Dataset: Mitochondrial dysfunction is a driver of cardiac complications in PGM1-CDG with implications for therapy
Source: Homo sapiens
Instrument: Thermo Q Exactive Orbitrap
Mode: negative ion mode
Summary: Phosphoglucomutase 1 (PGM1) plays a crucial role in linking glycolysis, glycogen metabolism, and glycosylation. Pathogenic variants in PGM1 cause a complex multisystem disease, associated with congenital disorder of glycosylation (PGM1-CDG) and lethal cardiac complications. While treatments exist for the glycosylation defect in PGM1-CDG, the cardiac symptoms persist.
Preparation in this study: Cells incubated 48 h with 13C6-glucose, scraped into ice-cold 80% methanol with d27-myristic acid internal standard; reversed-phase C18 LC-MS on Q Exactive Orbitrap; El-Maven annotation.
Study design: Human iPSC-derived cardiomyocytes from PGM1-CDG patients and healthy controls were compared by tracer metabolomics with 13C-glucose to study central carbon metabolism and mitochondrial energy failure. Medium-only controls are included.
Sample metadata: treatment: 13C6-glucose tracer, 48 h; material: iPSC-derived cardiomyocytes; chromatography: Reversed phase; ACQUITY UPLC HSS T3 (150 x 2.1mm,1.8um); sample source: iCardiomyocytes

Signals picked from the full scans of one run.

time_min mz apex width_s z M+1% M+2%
10.75 158.893 7.1e5 3 - - -
10.82 155.002 1.0e7 34 - - -
10.83 162.020 7.7e5 285 - - -
10.86 193.082 1.2e6 16 - - -
10.90 182.997 8.6e5 65 - - -
10.91 130.944 1.4e7 10 - - -
10.91 169.012 1.1e7 59 1 5 1
10.91 158.119 6.0e6 224 - - -
10.91 197.007 4.8e6 50 - - -
10.91 295.042 3.1e6 15 1 11 8
10.91 213.038 1.6e6 51 - - -
10.91 159.894 1.5e6 222 - - -
10.91 156.895 1.4e6 218 - - -
10.91 174.114 1.2e6 274 - - -
10.91 251.015 1.1e6 62 - - -
10.91 158.893 8.8e5 10 - - -
10.91 161.894 8.8e5 240 - - -
10.91 176.909 8.7e5 227 - - -
10.91 179.056 7.7e5 154 - - -
10.91 133.924 6.1e5 198 - - -
10.91 154.997 5.5e5 67 - - -
10.91 87.007 4.9e5 9 - - -
10.95 161.046 4.8e5 67 - - -
11.01 96.970 1.1e7 6 - - -
11.02 246.135 5.5e5 132 - - -
11.03 145.051 1.7e6 29 - - -
11.03 158.893 7.2e5 6 - - -
11.06 96.970 1.1e7 5 - - -
11.13 96.970 9.7e6 3 - - -
11.18 166.082 1.2e6 15 - - -
11.24 158.893 7.5e5 121 - - -
11.25 173.910 5.4e5 224 - - -
11.30 352.158 5.0e6 154 - - -
11.30 230.176 6.5e5 190 - - -
11.31 390.231 6.2e5 52 - - -
11.33 119.035 5.9e6 18 - - -
11.35 100.934 7.0e6 21 - - -
11.36 130.944 1.3e7 4 - - -
11.36 96.970 8.9e6 55 - - -
11.36 101.025 8.8e6 68 - - -
11.45 100.934 6.6e6 3 - - -
11.45 204.088 2.0e6 35 - - -
11.46 101.025 1.0e7 6 - - -
11.47 87.045 1.1e7 5 - - -
11.47 155.002 8.7e6 8 - - -
11.53 101.025 1.1e7 2 - - -
11.53 100.934 7.1e6 4 - - -
11.54 155.002 9.0e6 8 - - -
11.54 172.958 3.0e6 196 - - -
11.54 234.135 2.1e6 138 - - -
11.60 100.934 7.1e6 2 - - -
11.61 101.025 1.3e7 5 - - -
11.63 232.979 6.1e5 197 - - -
11.66 130.944 1.6e7 30 - - -
11.66 155.002 8.8e6 3 - - -
11.66 101.934 8.8e5 240 - - -
11.66 153.020 8.8e5 32 - - -
11.67 100.934 7.2e6 8 - - -
11.67 119.035 5.6e6 32 - - -
11.67 132.924 4.7e6 192 - - -
11.67 113.926 1.9e6 241 - - -
11.67 131.945 1.8e6 239 - - -
11.67 133.051 1.4e6 86 - - -
11.67 168.067 6.0e5 216 - - -
11.67 159.122 5.5e5 178 - - -
11.70 128.950 8.0e5 240 - - -
11.74 154.948 5.5e5 200 - - -
11.76 195.044 1.2e6 15 - - -
11.76 192.034 5.2e5 14 - - -
11.80 124.992 6.4e5 13 - - -
11.82 156.067 1.9e6 49 - - -
11.82 122.061 6.4e5 232 - - -
11.84 155.002 8.0e6 2 - - -
11.87 117.056 4.5e6 85 - - -
11.88 155.002 8.5e6 6 - - -
11.89 184.062 6.1e5 33 - - -
11.90 103.040 1.2e7 5 - - -
11.93 233.103 5.1e5 74 - - -
11.95 100.934 6.2e6 4 - - -
11.99 103.040 1.1e7 7 - - -
11.99 100.934 6.2e6 5 - - -
12.00 155.002 8.0e6 4 - - -
12.00 211.023 5.3e5 51 - - -
12.02 318.028 5.7e5 16 - - -
12.04 300.106 1.2e6 16 1 15 -
12.05 146.082 4.9e5 15 - - -
12.06 437.214 6.0e5 9 1 19 -
12.07 155.002 8.0e6 5 - - -
12.11 130.944 1.5e7 10 - - -
12.11 103.040 9.9e6 3 - - -
12.11 100.934 6.5e6 5 - - -
12.11 116.921 3.7e6 15 - - -
12.14 171.067 1.4e6 41 - - -
12.14 227.041 7.3e5 113 - - -
12.15 155.002 8.1e6 5 - - -
12.15 100.934 6.8e6 5 - - -
12.19 116.921 3.8e6 7 - - -
12.19 200.166 1.6e6 99 - - -
12.22 346.055 1.0e6 16 - - -
12.23 100.934 6.9e6 2 - - -
12.23 351.072 9.9e5 15 - - -
12.26 87.009 1.4e7 5 - - -
12.28 119.035 5.2e6 24 - - -
12.29 145.051 1.5e6 70 1 8 -
12.30 100.934 6.8e6 4 - - -
12.31 353.161 6.9e5 144 - - -
12.32 147.030 4.8e5 13 - - -
12.35 99.045 3.4e6 19 1 6 -
12.36 155.002 7.4e6 3 - - -
12.39 172.098 4.2e6 156 - - -
12.39 188.093 1.2e6 54 - - -
12.39 117.919 1.0e6 239 - - -
12.39 141.056 9.2e5 8 - - -
12.39 202.072 7.5e5 34 - - -
12.40 130.944 1.4e7 17 - - -
12.40 116.921 3.9e6 24 - - -
12.40 219.143 1.1e6 168 - - -
12.41 147.030 5.2e5 5 - - -
12.42 183.028 3.1e6 59 - - -
12.43 102.028 1.7e6 54 - - -
12.43 113.025 6.4e5 174 - - -
12.48 147.030 5.8e5 7 - - -
12.48 187.061 7.0e5 90 - - -
12.48 174.909 5.8e5 217 - - -
12.49 147.067 3.0e6 54 1 7 -
12.54 218.140 1.0e7 207 - - -
12.54 155.002 7.5e6 3 - - -
12.54 114.093 3.2e6 57 - - -
12.55 204.981 1.6e6 13 - - -
12.58 130.944 1.2e7 2 - - -
12.60 87.009 1.3e7 17 - - -
12.60 178.051 1.9e6 15 - - -
12.60 180.058 1.4e6 15 1 8 -
12.60 147.030 6.2e5 5 - - -
12.67 141.056 1.1e6 5 - - -
12.67 189.077 6.2e5 61 - - -
12.69 147.030 7.0e5 4 - - -
12.70 155.002 7.7e6 9 - - -
12.70 181.051 1.9e6 16 1 10 -
12.76 130.944 1.3e7 12 - - -
12.77 101.025 1.4e7 3 - - -
12.77 151.040 4.9e5 71 - - -
12.78 100.934 6.5e6 119 - - -
12.81 116.921 3.6e6 8 - - -
12.81 175.098 6.5e5 53 - - -
12.81 113.061 5.3e5 129 - - -
12.82 117.020 4.4e6 26 - - -
12.84 155.002 8.0e6 32 - - -
12.84 169.018 1.3e6 211 - - -
12.84 157.051 5.0e5 79 - - -
12.85 94.981 2.8e6 220 - - -
12.88 130.944 1.3e7 10 - - -
12.88 119.035 4.4e6 13 - - -
12.92 116.921 3.6e6 64 - - -
12.92 129.056 2.7e6 62 1 7 -
12.92 144.067 1.4e6 59 - - -
12.99 176.039 9.8e5 16 - - -
13.01 141.056 1.3e6 42 - - -
13.03 159.067 6.7e5 118 - - -
13.04 119.035 4.5e6 11 - - -
13.05 103.004 1.9e6 22 - - -
13.05 242.140 6.1e5 97 - - -
13.06 130.944 1.2e7 9 - - -
13.06 117.020 8.5e6 14 - - -
13.06 169.048 3.9e6 50 - - -
13.06 158.082 2.3e6 28 1 7 -
13.07 246.171 5.1e5 79 - - -
13.09 119.026 8.2e5 3 - - -
13.09 186.077 5.8e5 149 - - -
13.11 158.893 5.4e5 5 - - -
13.12 117.019 1.1e7 3 - - -
13.15 130.944 1.2e7 8 - - -
13.18 244.155 4.7e5 123 - - -
13.19 120.030 9.3e6 3 - - -
13.19 87.009 9.0e6 11 - - -
13.20 150.056 9.7e5 270 1 12 -
13.23 120.030 1.3e7 2 - - -
13.24 119.035 4.5e6 4 - - -
13.24 261.073 1.3e6 19 - - -
13.26 112.986 1.0e7 3 - - -
13.29 120.030 1.5e7 10 - - -
13.29 121.033 1.2e7 14 - - -
13.29 118.023 6.5e6 16 1 2 2
13.29 127.040 1.2e6 85 - - -
13.29 158.893 5.2e5 11 - - -
13.29 75.036 4.7e5 13 - - -
13.30 119.035 4.3e6 7 - - -
13.32 130.944 1.1e7 8 - - -
13.32 243.081 1.7e6 13 - - -
13.36 133.014 8.9e6 12 - - -
13.36 147.030 4.7e6 12 - - -
13.36 99.009 1.1e6 238 - - -
13.37 155.002 7.1e6 43 - - -
13.37 73.030 1.5e6 47 - - -
13.42 119.035 5.3e6 10 - - -
13.42 154.088 3.9e6 68 1 8 -
13.42 199.023 6.0e5 25 - - -
13.43 147.030 6.5e6 5 - - -
13.43 247.057 1.2e6 16 1 13 18
13.47 133.014 1.4e7 3 - - -
